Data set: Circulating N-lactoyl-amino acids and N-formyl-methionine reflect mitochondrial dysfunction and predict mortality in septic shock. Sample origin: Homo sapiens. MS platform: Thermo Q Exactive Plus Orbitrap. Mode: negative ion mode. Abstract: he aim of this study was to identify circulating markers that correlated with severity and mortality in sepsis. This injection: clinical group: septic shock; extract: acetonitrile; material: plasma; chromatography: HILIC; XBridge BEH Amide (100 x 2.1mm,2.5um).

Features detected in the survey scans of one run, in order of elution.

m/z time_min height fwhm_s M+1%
199.954 3.57 1.1e5 24 -
200.951 3.57 6.9e4 19 -
334.074 3.57 5.5e4 7 -
318.988 3.57 4.0e4 5 -
595.289 3.59 2.8e5 6 26
216.029 3.59 7.4e4 10 -
278.055 3.59 6.9e4 9 -
180.053 3.61 1.0e6 8 -
198.954 3.61 9.9e5 24 -
344.157 3.61 4.4e5 6 42
204.030 3.61 2.6e5 7 -
336.160 3.61 2.3e5 7 42
222.091 3.61 1.6e5 6 -
479.229 3.61 8.3e4 6 -
108.920 3.61 7.3e4 24 -
118.059 3.61 7.2e4 18 -
553.302 3.61 6.3e4 10 -
227.202 3.61 5.7e4 20 -
239.040 3.61 4.2e4 7 -
243.135 3.63 9.6e5 6 15
84.951 3.63 5.3e5 39 -
197.958 3.63 2.3e5 24 -
193.979 3.63 1.9e5 24 -
156.067 3.63 1.7e5 16 -
369.156 3.63 1.7e5 6 -
267.035 3.63 1.1e5 20 -
595.349 3.63 7.9e4 6 -
319.166 3.63 7.5e4 6 -
82.203 3.63 6.5e4 6 -
302.928 3.63 4.6e4 12 -
139.985 3.65 7.3e5 8 -
199.038 3.65 5.7e5 28 -
264.626 3.65 3.7e5 6 -
144.970 3.65 1.7e5 23 -
343.149 3.65 1.2e5 6 -
384.185 3.65 9.9e4 6 -
141.980 3.65 6.7e4 7 -
278.938 3.65 6.4e4 19 -
98.036 3.65 5.5e4 5 -
77.016 3.67 3.7e5 10 -
252.088 3.67 3.4e5 7 -
352.154 3.67 2.5e5 6 27
350.088 3.67 2.4e5 6 -
281.616 3.67 1.3e5 5 -
134.013 3.67 1.2e5 11 -
550.246 3.67 1.0e5 5 -
335.102 3.67 8.6e4 7 -
261.052 3.67 7.4e4 6 -
304.062 3.67 7.2e4 5 -
497.659 3.67 6.0e4 7 -
197.068 3.69 9.2e5 11 -
127.051 3.69 8.9e5 5 -
142.973 3.69 5.3e5 25 -
611.380 3.69 3.3e5 7 36
201.035 3.69 2.2e5 28 -
225.076 3.69 1.8e5 11 -
197.973 3.69 1.5e5 20 -
427.091 3.69 1.4e5 9 -
838.004 3.69 1.1e5 9 -
253.218 3.69 9.9e4 18 -
138.056 3.69 9.6e4 7 -
335.135 3.69 9.1e4 7 -
363.166 3.69 6.4e4 5 -
382.040 3.69 5.1e4 5 -
356.982 3.69 4.8e4 8 -
85.005 3.71 1.2e6 33 -
128.035 3.71 1.1e6 8 -
72.943 3.71 9.1e5 26 -
140.976 3.71 4.8e5 26 -
87.973 3.71 4.3e5 25 -
150.056 3.71 3.8e5 9 -
195.976 3.71 2.8e5 23 -
89.970 3.71 2.8e5 24 -
164.072 3.71 2.7e5 5 -
74.940 3.71 2.4e5 23 -
219.114 3.71 2.2e5 4 -
112.015 3.71 2.0e5 17 -
288.778 3.71 2.0e5 18 -
215.010 3.71 1.7e5 106 -
302.114 3.71 1.6e5 5 -
175.097 3.71 1.4e5 8 -
123.949 3.71 1.4e5 30 -
629.311 3.71 1.4e5 7 -
91.051 3.71 1.3e5 23 -
125.036 3.71 1.2e5 12 -
429.242 3.71 9.2e4 7 -
152.023 3.71 8.9e4 9 -
462.177 3.71 8.9e4 6 -
171.066 3.71 7.9e4 9 -
248.980 3.71 7.6e4 6 -
126.056 3.71 6.4e4 8 -
694.667 3.71 5.7e4 12 -
694.002 3.71 5.3e4 14 -
391.115 3.73 1.2e6 7 20
319.059 3.73 1.2e6 7 15
112.986 3.73 1.1e6 12 -
116.035 3.73 1.0e6 11 10
196.028 3.73 9.7e5 6 -
70.946 3.73 9.7e5 27 -
286.115 3.73 9.5e5 7 32
481.244 3.73 7.1e5 8 29
112.999 3.73 5.6e5 12 -
107.050 3.73 5.0e5 7 -
222.077 3.73 4.4e5 5 -
94.981 3.73 3.7e5 3 -
105.019 3.73 3.6e5 11 -
182.028 3.73 3.4e5 5 -
119.045 3.73 3.3e5 14 -
159.066 3.73 2.9e5 11 -
187.098 3.73 2.8e5 8 -
130.051 3.73 2.6e5 15 -
313.093 3.73 2.6e5 5 -
201.113 3.73 2.5e5 8 -
108.029 3.73 2.4e5 9 -
125.946 3.73 1.9e5 19 -
127.015 3.73 1.8e5 18 -
296.617 3.73 1.8e5 11 -
337.168 3.73 1.7e5 6 -
167.066 3.73 1.7e5 15 -
123.048 3.73 1.3e5 12 -
157.051 3.73 1.0e5 12 -
156.030 3.73 9.6e4 12 -
115.006 3.73 9.0e4 7 -
221.111 3.75 1.2e6 4 -
142.051 3.75 1.1e6 9 10
79.957 3.75 1.1e6 5 -
144.067 3.75 9.9e5 5 -
105.053 3.75 9.7e5 6 -
103.044 3.75 9.4e5 4 -
260.096 3.75 8.4e5 6 -
158.082 3.75 7.9e5 5 -
88.004 3.75 7.6e5 13 -
129.056 3.75 7.4e5 21 -
99.045 3.75 7.3e5 6 -
172.061 3.75 7.1e5 5 -
152.002 3.75 7.1e5 6 -
131.035 3.75 6.5e5 13 -
125.991 3.75 6.0e5 5 -
326.088 3.75 5.9e5 4 -
143.035 3.75 5.7e5 5 -
145.051 3.75 5.7e5 8 -
139.017 3.75 5.6e5 5 -
311.071 3.75 5.4e5 6 -
183.139 3.75 5.2e5 4 -
106.981 3.75 4.9e5 4 -
217.085 3.75 4.8e5 4 -
234.081 3.75 4.8e5 6 -
103.043 3.75 4.7e5 8 -
173.082 3.75 4.2e5 7 -
281.249 3.75 4.1e5 14 18
208.061 3.75 3.9e5 6 -
275.094 3.75 3.9e5 6 -
229.089 3.75 3.9e5 4 -
126.031 3.75 3.8e5 14 -
189.004 3.75 3.6e5 7 -
128.040 3.75 3.3e5 6 -
279.233 3.75 2.9e5 14 -
224.057 3.75 2.6e5 5 -
103.045 3.75 2.5e5 5 -
186.077 3.75 2.3e5 5 -
405.192 3.75 2.3e5 7 -
204.070 3.75 2.2e5 5 -
186.114 3.75 2.1e5 5 -
395.115 3.75 2.0e5 6 -
240.984 3.75 2.0e5 3 -
245.012 3.75 1.9e5 5 -
143.071 3.75 1.7e5 21 -
250.024 3.75 1.5e5 9 -
114.056 3.75 1.4e5 11 -
157.062 3.75 1.3e5 7 -
171.103 3.75 1.2e5 28 -
174.077 3.75 1.1e5 12 -
269.212 3.75 1.1e5 15 -
259.130 3.75 1.1e5 6 -
127.040 3.75 1.1e5 7 -
88.041 3.75 1.1e5 19 -
140.035 3.75 8.7e4 9 -
495.260 3.75 8.6e4 11 -
121.044 3.75 8.2e4 7 -
108.020 3.75 8.1e4 7 -
185.082 3.75 7.8e4 11 -
180.034 3.77 1.2e6 5 -
90.019 3.77 8.3e5 17 -
115.040 3.77 8.1e5 8 -
103.036 3.77 6.2e5 6 -
231.992 3.77 6.1e5 5 -
111.045 3.77 5.8e5 7 -
145.014 3.77 5.5e5 11 -
213.058 3.77 4.5e5 5 -
144.030 3.77 4.4e5 5 -
287.123 3.77 4.1e5 6 34
283.264 3.77 3.9e5 17 29
249.061 3.77 3.7e5 12 -
103.029 3.77 3.7e5 4 -
187.061 3.77 3.6e5 7 -
101.021 3.77 3.5e5 4 -
251.021 3.77 3.3e5 7 -
322.093 3.77 3.3e5 8 -
247.099 3.77 2.7e5 6 -
284.991 3.77 2.3e5 8 -
321.155 3.77 1.8e5 6 -
523.254 3.77 1.5e5 8 -
222.044 3.77 1.5e5 5 -
92.975 3.77 1.5e5 27 -
231.068 3.77 1.4e5 6 -
184.947 3.77 1.3e5 8 -
245.139 3.77 1.2e5 5 -
155.046 3.77 1.2e5 9 -
84.009 3.77 1.1e5 24 -
210.033 3.77 1.0e5 5 -
110.025 3.77 9.7e4 22 -
303.011 3.77 9.6e4 15 -
297.027 3.77 9.2e4 8 -
299.186 3.77 9.0e4 7 -
359.135 3.77 8.0e4 7 -
113.061 3.77 6.5e4 15 -
124.040 3.77 6.1e4 20 -
274.003 3.79 7.9e5 6 -
345.155 3.79 7.9e5 7 19
100.004 3.79 6.3e5 6 -
158.046 3.79 6.0e5 6 -
230.997 3.79 6.0e5 5 -
500.279 3.79 5.5e5 8 -
305.054 3.79 4.9e5 8 -
74.025 3.79 4.7e5 15 -
230.023 3.79 4.5e5 9 -
479.229 3.79 4.0e5 5 -
266.060 3.79 3.3e5 9 -
128.047 3.79 2.7e5 7 -
179.028 3.79 1.7e5 6 -
232.019 3.79 1.7e5 7 -
307.052 3.79 1.6e5 9 -
132.868 3.79 1.5e5 47 -
323.134 3.79 1.5e5 11 -
112.040 3.79 1.5e5 23 -
168.041 3.79 1.4e5 5 -
325.165 3.79 1.2e5 5 -
183.052 3.79 1.1e5 5 -
406.976 3.79 1.1e5 6 -
305.104 3.79 1.1e5 5 -
278.975 3.79 9.5e4 11 -
277.096 3.79 7.6e4 20 -
134.865 3.79 7.0e4 39 -
207.014 3.81 8.3e5 8 -
232.087 3.81 8.1e5 7 -
236.103 3.81 6.9e5 7 -
113.024 3.81 5.3e5 13 -
243.160 3.81 5.1e5 7 -
337.058 3.81 3.5e5 6 -
412.039 3.81 2.6e5 5 -
597.365 3.81 2.1e5 6 -
199.805 3.81 2.1e5 16 -
305.034 3.81 1.8e5 5 -
328.998 3.81 1.8e5 9 -
336.061 3.81 1.7e5 5 -
157.087 3.81 1.7e5 13 -
333.022 3.81 9.3e4 5 -
312.073 3.82 1.2e6 6 -
229.048 3.82 1.1e6 10 -
101.061 3.82 1.1e6 69 -
137.024 3.82 9.3e5 9 -
251.094 3.82 6.1e5 6 -
157.027 3.82 5.4e5 10 -
137.987 3.82 4.3e5 8 -
163.007 3.82 3.4e5 6 -
211.001 3.82 3.0e5 6 -
226.023 3.82 2.9e5 6 -
182.950 3.82 2.8e5 8 -
136.040 3.82 2.5e5 7 -
159.024 3.82 2.2e5 8 -
303.002 3.82 2.2e5 8 -
354.072 3.82 1.8e5 6 -
206.017 3.82 1.8e5 8 -
242.044 3.82 1.7e5 8 -
235.106 3.82 1.6e5 6 -
277.144 3.82 1.5e5 8 -
122.025 3.82 1.1e5 25 -
177.040 3.82 1.0e5 7 -
262.039 3.84 1.1e6 5 -
162.842 3.84 8.1e5 8 -
208.935 3.84 7.7e5 7 -
181.072 3.84 7.5e5 7 -
164.840 3.84 7.2e5 8 -
197.045 3.84 4.6e5 7 -
231.045 3.84 4.1e5 10 -
210.932 3.84 3.5e5 7 -
253.093 3.84 3.5e5 7 -
147.047 3.84 3.5e5 10 -
355.068 3.84 3.4e5 5 -
300.018 3.84 3.0e5 5 -
539.250 3.84 2.5e5 5 -
166.835 3.84 2.4e5 8 -
343.995 3.84 2.3e5 8 -
536.135 3.84 2.3e5 6 -
451.136 3.84 2.0e5 5 -
261.001 3.84 1.9e5 6 -
250.098 3.84 1.5e5 5 -
473.276 3.84 1.4e5 6 -
227.104 3.84 1.3e5 6 -
259.013 3.84 1.3e5 6 -
248.064 3.84 1.3e5 14 -
289.636 3.84 9.7e4 5 -
161.842 3.84 8.9e4 14 -
159.845 3.84 8.0e4 7 -
157.036 3.84 7.9e4 11 -
123.902 3.84 6.8e4 16 -
144.103 3.84 5.8e4 6 -
246.992 3.86 1.1e6 6 9
96.970 3.86 1.1e6 16 -
545.252 3.86 9.0e5 5 -
195.052 3.86 7.3e5 4 -
152.884 3.86 6.9e5 11 -
194.906 3.86 6.7e5 12 -
457.102 3.86 6.1e5 5 -
121.051 3.86 5.0e5 8 -
315.042 3.86 4.9e5 11 -
175.025 3.86 4.8e5 13 -
193.035 3.86 4.8e5 5 -
201.027 3.86 4.7e5 10 -
160.935 3.86 4.7e5 5 -
421.125 3.86 4.7e5 11 19
525.059 3.86 4.7e5 5 -
627.375 3.86 3.9e5 4 -
267.124 3.86 3.7e5 5 -
98.967 3.86 3.7e5 18 -
220.971 3.86 3.7e5 10 -
213.017 3.86 3.5e5 8 -
214.997 3.86 3.2e5 14 -
158.021 3.86 3.0e5 11 -
174.964 3.86 2.7e5 12 -
115.015 3.86 2.6e5 13 -
332.077 3.86 2.3e5 5 -
276.978 3.86 2.3e5 13 -
154.881 3.86 2.2e5 10 -
222.968 3.86 1.9e5 8 -
297.171 3.86 1.9e5 5 -
371.105 3.86 1.8e5 11 -
219.037 3.86 1.6e5 8 -
527.056 3.86 1.5e5 4 -
482.230 3.86 1.5e5 6 -
183.016 3.86 1.4e5 6 -
215.014 3.86 1.4e5 8 -
235.068 3.86 1.4e5 7 -
168.832 3.86 1.3e5 8 -
173.045 3.86 1.2e5 14 -
166.984 3.86 1.1e5 12 -
239.129 3.86 1.0e5 7 -
209.070 3.86 9.8e4 6 -
200.986 3.86 9.8e4 11 -
275.036 3.86 8.4e4 7 -
273.092 3.86 8.4e4 11 -
314.151 3.86 7.5e4 11 -
171.832 3.86 7.3e4 10 -
307.119 3.88 1.0e6 5 18
116.929 3.88 8.8e5 16 -
135.895 3.88 7.6e5 7 -
150.887 3.88 6.7e5 10 -
268.801 3.88 5.7e5 10 -
130.087 3.88 5.3e5 8 -
132.900 3.88 4.3e5 7 -
294.113 3.88 4.1e5 5 33
210.842 3.88 4.0e5 10 -
270.798 3.88 3.7e5 10 -
298.042 3.88 3.2e5 5 -
159.103 3.88 3.2e5 5 -
266.804 3.88 3.2e5 10 -
208.845 3.88 2.9e5 10 -
294.993 3.88 2.8e5 11 -
137.892 3.88 2.6e5 6 -
343.067 3.88 2.5e5 5 -
173.093 3.88 2.4e5 8 -
225.113 3.88 2.4e5 6 -
243.081 3.88 2.3e5 4 -
172.019 3.88 2.2e5 9 -
212.839 3.88 2.0e5 10 -
300.182 3.88 1.9e5 4 -
476.183 3.88 1.7e5 7 -
326.760 3.88 1.6e5 9 -
379.044 3.88 1.6e5 5 -
284.775 3.88 1.5e5 10 -
825.839 3.88 1.4e5 5 -
286.772 3.88 1.4e5 7 -
328.757 3.88 1.3e5 8 -
169.834 3.88 1.2e5 11 -
272.795 3.88 1.2e5 9 -
277.110 3.88 1.1e5 11 -
282.778 3.88 1.1e5 9 -
589.232 3.88 8.1e4 5 -
224.819 3.88 6.0e4 8 -
384.718 3.88 5.9e4 8 -
561.247 3.91 3.4e5 5 -
229.089 3.91 2.8e5 5 -
91.030 3.91 2.1e5 10 -
173.004 3.91 2.0e5 9 -
228.993 3.91 1.6e5 19 -
231.064 3.91 1.5e5 6 -
130.957 3.91 1.3e5 16 -
611.344 3.91 9.3e4 6 -
225.005 3.91 9.2e4 14 -
225.063 3.93 6.7e5 6 9
